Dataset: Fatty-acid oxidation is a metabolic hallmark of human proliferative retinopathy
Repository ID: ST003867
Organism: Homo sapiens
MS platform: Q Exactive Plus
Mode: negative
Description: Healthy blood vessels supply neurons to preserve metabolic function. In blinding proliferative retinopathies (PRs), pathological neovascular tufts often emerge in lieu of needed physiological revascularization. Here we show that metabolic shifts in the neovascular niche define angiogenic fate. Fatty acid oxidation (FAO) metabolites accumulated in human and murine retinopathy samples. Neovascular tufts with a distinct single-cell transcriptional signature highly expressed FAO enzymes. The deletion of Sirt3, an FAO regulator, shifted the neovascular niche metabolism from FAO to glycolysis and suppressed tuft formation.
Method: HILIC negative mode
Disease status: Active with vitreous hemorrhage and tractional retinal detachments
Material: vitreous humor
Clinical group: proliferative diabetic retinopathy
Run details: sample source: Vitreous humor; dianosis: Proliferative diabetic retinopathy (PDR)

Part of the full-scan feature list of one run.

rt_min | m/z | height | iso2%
2.11 | 347.075 | 1.4e5 | -
2.12 | 265.148 | 3.0e5 | -
2.13 | 212.090 | 2.2e5 | -
2.14 | 89.022 | 1.8e5 | -
2.14 | 238.039 | 1.7e5 | -
2.14 | 100.934 | 8.5e5 | -
2.14 | 148.991 | 3.8e5 | -
2.15 | 245.066 | 2.7e5 | -
2.15 | 84.009 | 2.3e5 | -
2.16 | 155.002 | 4.1e5 | -
2.17 | 76.970 | 9.5e5 | -
2.17 | 243.049 | 1.6e5 | -
2.17 | 183.041 | 1.5e5 | -
2.19 | 114.028 | 2.3e5 | -
2.19 | 212.092 | 1.5e5 | -
2.20 | 142.020 | 6.4e5 | -
2.20 | 155.002 | 4.6e5 | -
2.20 | 137.036 | 2.4e5 | -
2.21 | 85.029 | 5.2e5 | -
2.21 | 119.017 | 6.0e5 | -
2.21 | 306.058 | 1.5e5 | -
2.23 | 325.066 | 1.4e5 | -
2.24 | 176.984 | 3.8e5 | -
2.24 | 257.046 | 2.6e5 | -
2.25 | 302.045 | 1.6e5 | -
2.25 | 188.978 | 1.5e5 | -
2.25 | 123.012 | 9.0e5 | -
2.25 | 241.093 | 1.5e5 | -
2.26 | 76.970 | 1.6e6 | -
2.26 | 169.963 | 1.6e5 | -
2.26 | 212.061 | 3.0e5 | -
2.26 | 105.989 | 1.6e5 | -
2.27 | 100.934 | 7.6e5 | -
2.27 | 110.993 | 1.7e5 | -
2.27 | 312.987 | 1.4e5 | -
2.28 | 76.970 | 1.5e6 | -
2.28 | 130.087 | 6.2e5 | -
2.28 | 212.066 | 5.8e5 | -
2.29 | 292.891 | 1.4e5 | -
2.31 | 100.934 | 6.5e5 | -
2.31 | 95.980 | 1.9e5 | -
2.31 | 341.109 | 2.5e5 | -
2.31 | 345.014 | 1.8e5 | -
2.31 | 129.019 | 5.4e5 | -
2.31 | 131.091 | 1.9e5 | -
2.31 | 187.977 | 1.4e5 | -
2.32 | 86.000 | 4.8e5 | -
2.32 | 254.961 | 2.8e5 | -
2.32 | 76.970 | 1.6e6 | -
2.32 | 202.986 | 1.6e5 | -
2.33 | 109.996 | 2.8e5 | -
2.33 | 128.072 | 2.4e5 | -
2.33 | 146.966 | 1.5e5 | -
2.33 | 292.946 | 1.4e5 | -
2.34 | 246.995 | 2.1e5 | -
2.34 | 209.074 | 1.6e5 | -
2.34 | 163.061 | 1.3e5 | -
2.34 | 168.963 | 1.4e6 | -
2.34 | 123.012 | 9.2e5 | -
2.34 | 119.017 | 8.4e5 | -
2.34 | 113.024 | 6.4e5 | -
2.34 | 267.036 | 5.0e5 | -
2.34 | 201.989 | 2.0e5 | -
2.34 | 110.993 | 1.8e5 | -
2.34 | 365.110 | 1.5e5 | -
2.34 | 170.960 | 1.4e5 | -
2.34 | 132.996 | 1.4e5 | -
2.34 | 182.979 | 1.3e5 | -
2.34 | 171.139 | 1.3e5 | -
2.35 | 246.940 | 6.0e5 | -
2.35 | 212.058 | 1.5e5 | -
2.35 | 143.021 | 1.4e5 | -
2.36 | 101.024 | 9.4e5 | -
2.36 | 299.063 | 4.2e5 | -
2.37 | 129.019 | 1.5e6 | -
2.37 | 234.921 | 1.4e5 | -
2.38 | 188.970 | 7.0e5 | -
2.38 | 100.934 | 7.0e5 | -
2.38 | 111.009 | 2.4e5 | -
2.38 | 260.956 | 1.3e5 | -
2.39 | 156.944 | 2.7e5 | -
2.39 | 130.082 | 2.3e5 | -
2.39 | 88.040 | 1.1e6 | -
2.40 | 144.103 | 1.6e5 | -
2.40 | 186.052 | 1.4e5 | -
2.41 | 377.086 | 2.6e5 | -
2.42 | 229.058 | 9.4e5 | -
2.42 | 121.030 | 2.6e5 | -
2.42 | 130.082 | 3.7e5 | -
2.42 | 177.040 | 1.3e6 | -
2.43 | 212.067 | 7.1e5 | -
2.43 | 404.105 | 1.8e5 | -
2.43 | 129.019 | 6.1e5 | -
2.45 | 294.094 | 1.4e5 | -
2.45 | 201.038 | 1.3e5 | -
2.45 | 130.062 | 1.3e6 | -
2.45 | 179.064 | 1.9e5 | -
2.45 | 198.075 | 1.4e5 | -
2.46 | 212.067 | 9.2e5 | -
2.46 | 130.092 | 6.9e5 | -
